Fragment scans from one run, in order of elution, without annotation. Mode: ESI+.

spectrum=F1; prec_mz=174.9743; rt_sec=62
| m/e | Abund |
| :-: | :-: |
| 83.067 | 339 |
| 94.897 | 248 |
| 97.987 | 297 |
| 100.949 | 297 |
| 106.990 | 305 |
| 116.932 | 314 |
| 120.952 | 314 |
| 124.977 | 363 |
| 126.965 | 363 |
| 128.017 | 347 |
| 138.952 | 751 |
| 139.951 | 388 |
| 150.953 | 264 |
| 156.962 | 999 |
| 157.958 | 355 |
| 158.962 | 388 |
| 174.975 | 322 |

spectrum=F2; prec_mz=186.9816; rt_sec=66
| m/e | Abund |
| :-: | :-: |
| 100.945 | 333 |
| 100.963 | 490 |
| 114.952 | 274 |
| 115.963 | 421 |
| 116.936 | 519 |
| 116.968 | 470 |
| 117.982 | 431 |
| 118.017 | 206 |
| 118.968 | 441 |
| 120.956 | 500 |
| 122.951 | 411 |
| 124.973 | 431 |
| 126.966 | 617 |
| 128.969 | 999 |
| 134.940 | 274 |
| 138.965 | 793 |
| 152.951 | 401 |
| 153.000 | 323 |
| 156.977 | 548 |
| 158.980 | 901 |
| 174.967 | 362 |
| 176.897 | 264 |

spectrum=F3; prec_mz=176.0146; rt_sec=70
| m/e | Abund |
| :-: | :-: |
| 92.905 | 298 |
| 98.973 | 346 |
| 106.992 | 379 |
| 116.981 | 354 |
| 120.949 | 435 |
| 133.934 | 395 |
| 134.896 | 338 |
| 134.944 | 290 |
| 136.972 | 258 |
| 138.951 | 983 |
| 140.958 | 338 |
| 146.064 | 338 |
| 152.958 | 395 |
| 156.965 | 999 |
| 157.966 | 234 |
| 158.960 | 274 |
| 172.991 | 258 |

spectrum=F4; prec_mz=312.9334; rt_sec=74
| m/e | Abund |
| :-: | :-: |
| 111.044 | 489 |
| 113.959 | 380 |
| 114.138 | 185 |
| 115.003 | 489 |
| 127.999 | 532 |
| 136.168 | 521 |
| 137.076 | 662 |
| 155.978 | 369 |
| 182.933 | 402 |
| 186.131 | 423 |
| 189.122 | 489 |
| 201.086 | 434 |
| 209.072 | 467 |
| 232.911 | 489 |
| 234.898 | 500 |
| 237.155 | 478 |
| 237.879 | 185 |
| 240.891 | 413 |
| 248.854 | 489 |
| 252.902 | 282 |
| 253.127 | 228 |
| 262.941 | 478 |
| 268.946 | 380 |
| 269.906 | 304 |
| 270.924 | 467 |
| 276.906 | 999 |
| 278.930 | 391 |
| 281.896 | 358 |
| 288.893 | 684 |
| 288.964 | 489 |
| 294.919 | 521 |
| 295.914 | 337 |
| 296.911 | 293 |
| 300.903 | 478 |
| 309.131 | 315 |
| 311.192 | 282 |

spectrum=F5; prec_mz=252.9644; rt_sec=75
| m/e | Abund |
| :-: | :-: |
| 79.969 | 376 |
| 121.968 | 46 |
| 122.947 | 293 |
| 123.080 | 467 |
| 130.006 | 302 |
| 134.945 | 257 |
| 138.958 | 339 |
| 152.928 | 348 |
| 155.916 | 504 |
| 156.974 | 339 |
| 166.958 | 348 |
| 180.914 | 467 |
| 183.914 | 486 |
| 198.931 | 999 |
| 199.918 | 330 |
| 208.937 | 339 |
| 212.963 | 467 |
| 215.039 | 165 |
| 216.898 | 348 |
| 216.936 | 752 |
| 234.945 | 394 |
| 235.942 | 293 |
| 237.949 | 367 |
| 252.965 | 339 |

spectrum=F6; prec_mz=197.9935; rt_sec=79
| m/e | Abund |
| :-: | :-: |
| 96.940 | 185 |
| 100.951 | 149 |
| 102.050 | 185 |
| 105.002 | 165 |
| 105.070 | 173 |
| 113.940 | 189 |
| 116.930 | 266 |
| 120.956 | 153 |
| 123.947 | 161 |
| 130.013 | 189 |
| 134.940 | 177 |
| 134.980 | 89 |
| 136.920 | 157 |
| 136.973 | 145 |
| 138.960 | 149 |
| 139.049 | 60 |
| 139.950 | 185 |
| 140.940 | 238 |
| 140.959 | 129 |
| 140.968 | 93 |
| 140.972 | 189 |
| 141.139 | 129 |
| 148.950 | 149 |
| 152.953 | 157 |
| 156.966 | 999 |
| 158.958 | 169 |
| 161.907 | 153 |
| 168.965 | 314 |
| 169.918 | 157 |
| 170.965 | 177 |
| 174.972 | 185 |
| 175.975 | 169 |
| 176.995 | 181 |
| 183.105 | 125 |
| 189.969 | 197 |

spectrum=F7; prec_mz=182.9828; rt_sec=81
| m/e | Abund |
| :-: | :-: |
| 89.948 | 424 |
| 97.960 | 424 |
| 98.962 | 905 |
| 98.977 | 226 |
| 114.958 | 415 |
| 116.971 | 452 |
| 120.954 | 726 |
| 120.984 | 481 |
| 124.975 | 999 |
| 126.964 | 377 |
| 134.945 | 434 |
| 138.965 | 490 |
| 143.971 | 443 |
| 148.949 | 481 |
| 150.079 | 141 |
| 156.976 | 320 |
| 174.980 | 302 |

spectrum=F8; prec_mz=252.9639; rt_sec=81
| m/e | Abund |
| :-: | :-: |
| 107.078 | 235 |
| 111.080 | 286 |
| 136.975 | 235 |
| 138.965 | 286 |
| 145.915 | 95 |
| 173.918 | 45 |
| 179.994 | 255 |
| 180.936 | 235 |
| 183.911 | 197 |
| 184.968 | 255 |
| 195.912 | 274 |
| 196.919 | 248 |
| 198.929 | 999 |
| 199.936 | 248 |
| 200.925 | 305 |
| 216.952 | 267 |
| 217.942 | 210 |
| 218.936 | 274 |
| 234.947 | 535 |
| 235.960 | 242 |
| 236.953 | 318 |
| 237.940 | 185 |
| 239.958 | 223 |

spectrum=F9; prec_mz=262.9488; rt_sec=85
| m/e | Abund |
| :-: | :-: |
| 106.992 | 343 |
| 120.075 | 290 |
| 136.919 | 602 |
| 151.901 | 412 |
| 153.924 | 549 |
| 154.928 | 343 |
| 191.070 | 420 |
| 191.888 | 336 |
| 196.899 | 328 |
| 198.931 | 663 |
| 199.031 | 61 |
| 200.938 | 198 |
| 206.189 | 38 |
| 216.938 | 999 |
| 234.947 | 252 |
| 235.942 | 236 |

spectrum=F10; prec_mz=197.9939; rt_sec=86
| m/e | Abund |
| :-: | :-: |
| 101.953 | 306 |
| 106.969 | 369 |
| 106.996 | 450 |
| 116.933 | 486 |
| 117.130 | 189 |
| 118.961 | 414 |
| 122.945 | 324 |
| 122.965 | 450 |
| 124.966 | 225 |
| 134.949 | 540 |
| 138.953 | 423 |
| 139.052 | 153 |
| 140.957 | 387 |
| 150.956 | 243 |
| 156.960 | 630 |
| 159.963 | 153 |
| 160.931 | 369 |
| 172.993 | 441 |
| 174.971 | 999 |
| 191.993 | 189 |

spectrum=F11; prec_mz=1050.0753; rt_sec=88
| m/e | Abund |
| :-: | :-: |
| 129.050 | 999 |
| 131.052 | 318 |
| 204.148 | 44 |
| 517.872 | 336 |
| 778.712 | 53 |
| 841.662 | 310 |
| 854.140 | 336 |
| 887.588 | 380 |
| 924.484 | 230 |
| 943.987 | 256 |
| 963.521 | 256 |
| 970.520 | 310 |
| 992.569 | 53 |

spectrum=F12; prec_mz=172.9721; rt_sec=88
| m/e | Abund |
| :-: | :-: |
| 98.965 | 390 |
| 101.949 | 457 |
| 107.002 | 339 |
| 110.011 | 491 |
| 113.940 | 322 |
| 116.929 | 491 |
| 124.975 | 508 |
| 130.936 | 237 |
| 133.033 | 305 |
| 133.980 | 517 |
| 134.940 | 550 |
| 138.954 | 364 |
| 149.047 | 372 |
| 153.951 | 144 |
| 156.960 | 999 |
| 170.962 | 635 |

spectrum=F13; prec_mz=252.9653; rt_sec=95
| m/e | Abund |
| :-: | :-: |
| 104.959 | 271 |
| 111.078 | 197 |
| 117.900 | 37 |
| 134.944 | 259 |
| 144.096 | 321 |
| 146.917 | 234 |
| 153.924 | 173 |
| 165.969 | 222 |
| 166.914 | 296 |
| 166.950 | 204 |
| 174.986 | 234 |
| 181.909 | 166 |
| 181.946 | 247 |
| 182.976 | 228 |
| 183.917 | 166 |
| 186.941 | 265 |
| 196.197 | 68 |
| 198.930 | 734 |
| 200.936 | 111 |
| 201.005 | 99 |
| 205.915 | 339 |
| 208.931 | 210 |
| 216.938 | 462 |
| 217.927 | 247 |
| 217.947 | 185 |
| 218.177 | 55 |
| 218.940 | 407 |
| 220.248 | 228 |
| 232.962 | 228 |
| 234.951 | 999 |
| 235.941 | 197 |
| 236.944 | 432 |
| 237.937 | 247 |
| 238.838 | 55 |
| 252.968 | 197 |

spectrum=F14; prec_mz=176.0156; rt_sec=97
| m/e | Abund |
| :-: | :-: |
| 92.924 | 427 |
| 97.956 | 157 |
| 120.952 | 245 |
| 121.954 | 189 |
| 122.949 | 314 |
| 125.000 | 220 |
| 133.978 | 320 |
| 135.014 | 232 |
| 135.936 | 195 |
| 138.959 | 182 |
| 139.959 | 258 |
| 140.965 | 251 |
| 141.949 | 226 |
| 146.975 | 251 |
| 156.964 | 999 |
| 158.962 | 314 |
| 163.960 | 276 |

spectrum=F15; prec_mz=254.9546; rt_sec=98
| m/e | Abund |
| :-: | :-: |
| 51.049 | 401 |
| 115.980 | 111 |
| 136.941 | 230 |
| 138.960 | 367 |
| 150.963 | 273 |
| 156.999 | 145 |
| 173.895 | 43 |
| 185.941 | 205 |
| 191.944 | 444 |
| 195.901 | 418 |
| 198.930 | 248 |
| 199.933 | 222 |
| 200.938 | 683 |
| 216.941 | 709 |
| 218.933 | 333 |
| 221.891 | 51 |
| 234.952 | 999 |
| 236.950 | 205 |
| 252.954 | 376 |

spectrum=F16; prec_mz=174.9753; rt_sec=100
| m/e | Abund |
| :-: | :-: |
| 88.950 | 58 |
| 120.954 | 445 |
| 123.951 | 214 |
| 124.966 | 277 |
| 126.970 | 219 |
| 133.980 | 266 |
| 134.938 | 208 |
| 135.973 | 243 |
| 136.943 | 219 |
| 138.949 | 999 |
| 140.947 | 312 |
| 142.985 | 237 |
| 146.970 | 104 |
| 155.971 | 335 |
| 156.960 | 641 |
| 156.979 | 497 |
| 157.961 | 191 |
| 158.963 | 196 |
| 168.949 | 202 |
| 174.973 | 543 |

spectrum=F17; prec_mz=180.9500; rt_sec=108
| m/e | Abund |
| :-: | :-: |
| 87.938 | 445 |
| 97.967 | 423 |
| 102.969 | 402 |
| 113.961 | 999 |
| 114.034 | 337 |
| 118.940 | 445 |
| 118.972 | 434 |
| 120.978 | 315 |
| 133.049 | 391 |
| 136.980 | 174 |
| 137.916 | 445 |
| 141.957 | 413 |
| 143.976 | 478 |
| 145.089 | 597 |
| 146.967 | 413 |
| 149.984 | 554 |
| 162.911 | 554 |
| 164.968 | 369 |
| 168.094 | 456 |

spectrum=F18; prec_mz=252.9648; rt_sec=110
| m/e | Abund |
| :-: | :-: |
| 83.976 | 189 |
| 97.068 | 290 |
| 138.958 | 290 |
| 146.965 | 358 |
| 152.951 | 270 |
| 156.972 | 270 |
| 166.963 | 317 |
| 171.015 | 297 |
| 178.910 | 209 |
| 180.909 | 243 |
| 192.860 | 223 |
| 194.900 | 236 |
| 198.899 | 297 |
| 198.928 | 506 |
| 212.119 | 344 |
| 213.121 | 135 |
| 216.939 | 351 |
| 216.966 | 230 |
| 217.076 | 182 |
| 232.957 | 203 |
| 234.947 | 999 |
| 235.940 | 338 |

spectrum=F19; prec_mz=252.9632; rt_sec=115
| m/e | Abund |
| :-: | :-: |
| 104.109 | 314 |
| 111.080 | 438 |
| 116.060 | 264 |
| 138.963 | 248 |
| 149.062 | 380 |
| 151.896 | 363 |
| 155.000 | 330 |
| 167.911 | 165 |
| 174.988 | 388 |
| 182.976 | 388 |
| 184.963 | 371 |
| 190.996 | 421 |
| 194.911 | 149 |
| 194.958 | 289 |
| 198.928 | 999 |
| 198.952 | 297 |
| 201.936 | 281 |
| 208.925 | 289 |
| 209.939 | 421 |
| 216.942 | 603 |
| 218.927 | 157 |
| 219.201 | 206 |
| 234.950 | 826 |
| 236.931 | 380 |

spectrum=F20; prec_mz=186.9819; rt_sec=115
| m/e | Abund |
| :-: | :-: |
| 97.966 | 458 |
| 98.961 | 610 |
| 100.957 | 686 |
| 104.929 | 99 |
| 104.961 | 999 |
| 116.931 | 313 |
| 116.972 | 244 |
| 118.974 | 244 |
| 122.956 | 359 |
| 130.953 | 259 |
| 134.940 | 297 |
| 135.976 | 359 |
| 140.966 | 313 |
| 143.981 | 305 |
| 150.961 | 374 |
| 156.974 | 610 |
| 158.983 | 236 |
| 168.959 | 328 |
| 174.978 | 397 |

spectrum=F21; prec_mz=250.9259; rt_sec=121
| m/e | Abund |
| :-: | :-: |
| 95.086 | 157 |
| 113.934 | 389 |
| 134.947 | 379 |
| 145.017 | 305 |
| 149.948 | 370 |
| 152.949 | 500 |
| 153.091 | 268 |
| 155.075 | 472 |
| 159.930 | 342 |
| 175.980 | 240 |
| 180.960 | 342 |
| 185.950 | 472 |
| 189.972 | 278 |
| 191.938 | 379 |
| 196.939 | 231 |
| 198.927 | 759 |
| 203.183 | 194 |
| 203.961 | 416 |
| 207.983 | 287 |
| 214.917 | 407 |
| 214.940 | 157 |
| 216.943 | 999 |
| 228.109 | 278 |
| 234.949 | 721 |
| 235.948 | 537 |
| 236.950 | 120 |
| 237.977 | 166 |

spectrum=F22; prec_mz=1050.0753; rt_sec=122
| m/e | Abund |
| :-: | :-: |
| 129.054 | 999 |
| 130.054 | 456 |
| 147.064 | 359 |
| 212.064 | 53 |
| 393.650 | 44 |
| 781.899 | 210 |
| 782.434 | 438 |
| 803.484 | 96 |
| 892.560 | 377 |
| 943.988 | 315 |
| 1005.966 | 193 |

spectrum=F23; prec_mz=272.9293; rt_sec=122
| m/e | Abund |
| :-: | :-: |
| 113.060 | 410 |
| 115.050 | 515 |
| 124.993 | 315 |
| 125.008 | 389 |
| 131.967 | 315 |
| 155.921 | 305 |
| 191.946 | 505 |
| 192.062 | 210 |
| 192.927 | 379 |
| 198.932 | 999 |
| 208.937 | 610 |
| 218.954 | 463 |
| 234.951 | 368 |
| 257.966 | 421 |
| 264.943 | 368 |

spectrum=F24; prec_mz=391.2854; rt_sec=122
| m/e | Abund |
| :-: | :-: |
| 149.023 | 999 |
| 160.129 | 219 |
| 177.157 | 278 |
| 237.195 | 230 |
| 250.909 | 230 |
| 279.216 | 154 |
| 292.909 | 160 |
| 298.935 | 260 |
| 319.900 | 236 |
| 322.858 | 201 |
| 330.856 | 201 |
| 331.222 | 248 |
| 347.204 | 183 |
| 354.848 | 165 |
| 354.889 | 266 |
| 355.808 | 236 |
| 368.867 | 296 |
| 369.230 | 195 |
| 370.915 | 230 |
| 389.248 | 177 |

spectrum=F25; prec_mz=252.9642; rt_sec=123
| m/e | Abund |
| :-: | :-: |
| 103.037 | 544 |
| 110.914 | 321 |
| 120.984 | 152 |
| 136.064 | 473 |
| 147.927 | 401 |
| 156.972 | 446 |
| 156.992 | 384 |
| 168.944 | 348 |
| 168.967 | 392 |
| 173.934 | 571 |
| 175.038 | 375 |
| 176.929 | 357 |
| 184.971 | 250 |
| 190.018 | 392 |
| 192.871 | 348 |
| 196.933 | 705 |
| 197.135 | 241 |
| 198.924 | 553 |
| 199.928 | 321 |
| 200.934 | 375 |
| 203.930 | 268 |
| 206.905 | 339 |
| 210.023 | 268 |
| 216.083 | 455 |
| 216.933 | 749 |
| 217.924 | 473 |
| 218.927 | 330 |
| 222.900 | 321 |
| 232.893 | 241 |
| 234.944 | 999 |
| 235.949 | 446 |
| 236.959 | 303 |

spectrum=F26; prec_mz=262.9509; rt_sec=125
| m/e | Abund |
| :-: | :-: |
| 119.901 | 277 |
| 124.944 | 303 |
| 148.945 | 285 |
| 156.977 | 259 |
| 172.005 | 490 |
| 172.923 | 125 |
| 177.968 | 330 |
| 198.933 | 999 |
| 206.908 | 366 |
| 216.942 | 767 |
| 229.877 | 294 |
| 234.949 | 669 |
| 235.950 | 518 |
| 236.950 | 455 |
| 244.942 | 366 |
| 246.143 | 339 |
| 246.933 | 366 |
| 252.962 | 250 |

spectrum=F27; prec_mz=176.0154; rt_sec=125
| m/e | Abund |
| :-: | :-: |
| 97.960 | 670 |
| 106.992 | 999 |
| 117.067 | 363 |
| 120.943 | 465 |
| 120.951 | 465 |
| 122.949 | 409 |
| 133.978 | 522 |
| 138.951 | 749 |
| 139.952 | 375 |
| 140.957 | 681 |
| 145.847 | 68 |
| 149.945 | 511 |
| 154.993 | 500 |
| 155.065 | 431 |
| 156.960 | 817 |
| 170.957 | 386 |

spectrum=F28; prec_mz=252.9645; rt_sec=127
| m/e | Abund |
| :-: | :-: |
| 90.911 | 243 |
| 120.956 | 63 |
| 134.945 | 201 |
| 136.062 | 222 |
| 138.963 | 95 |
| 140.983 | 233 |
| 158.925 | 259 |
| 160.898 | 233 |
| 163.054 | 185 |
| 167.918 | 169 |
| 174.983 | 238 |
| 176.937 | 243 |
| 178.064 | 301 |
| 178.907 | 111 |
| 179.965 | 243 |
| 180.928 | 74 |
| 182.981 | 201 |
| 197.923 | 159 |
| 198.834 | 248 |
| 198.931 | 285 |
| 216.940 | 338 |
| 219.254 | 79 |
| 234.952 | 999 |
| 235.952 | 217 |
| 236.948 | 122 |

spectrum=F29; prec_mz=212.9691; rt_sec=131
| m/e | Abund |
| :-: | :-: |
| 90.904 | 210 |
| 104.957 | 358 |
| 110.975 | 400 |
| 120.953 | 410 |
| 123.973 | 294 |
| 124.966 | 294 |
| 127.001 | 337 |
| 132.955 | 431 |
| 137.963 | 431 |
| 138.923 | 284 |
| 138.964 | 999 |
| 143.032 | 116 |
| 145.953 | 484 |
| 158.968 | 368 |
| 168.949 | 305 |
| 184.966 | 463 |
| 185.063 | 210 |
| 195.901 | 337 |

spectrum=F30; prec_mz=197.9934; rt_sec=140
| m/e | Abund |
| :-: | :-: |
| 104.062 | 313 |
| 105.000 | 313 |
| 110.008 | 295 |
| 112.009 | 287 |
| 116.929 | 295 |
| 116.975 | 391 |
| 118.110 | 165 |
| 120.955 | 408 |
| 122.948 | 478 |
| 134.941 | 582 |
| 136.982 | 374 |
| 138.952 | 730 |
| 138.972 | 495 |
| 140.950 | 365 |
| 155.035 | 235 |
| 156.962 | 999 |
| 157.039 | 52 |
| 157.958 | 400 |
| 158.976 | 513 |
| 158.995 | 365 |
| 169.076 | 269 |
| 174.973 | 678 |
| 175.972 | 356 |
| 176.980 | 469 |
| 192.984 | 252 |

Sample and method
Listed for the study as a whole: Acropora, Porites
MS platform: maXis
Extract: 70% methanol
Transect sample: E
Method: maXis qTOF positive mode
Setting: Malden island
Material: coral or algae tissue disc
Dataset: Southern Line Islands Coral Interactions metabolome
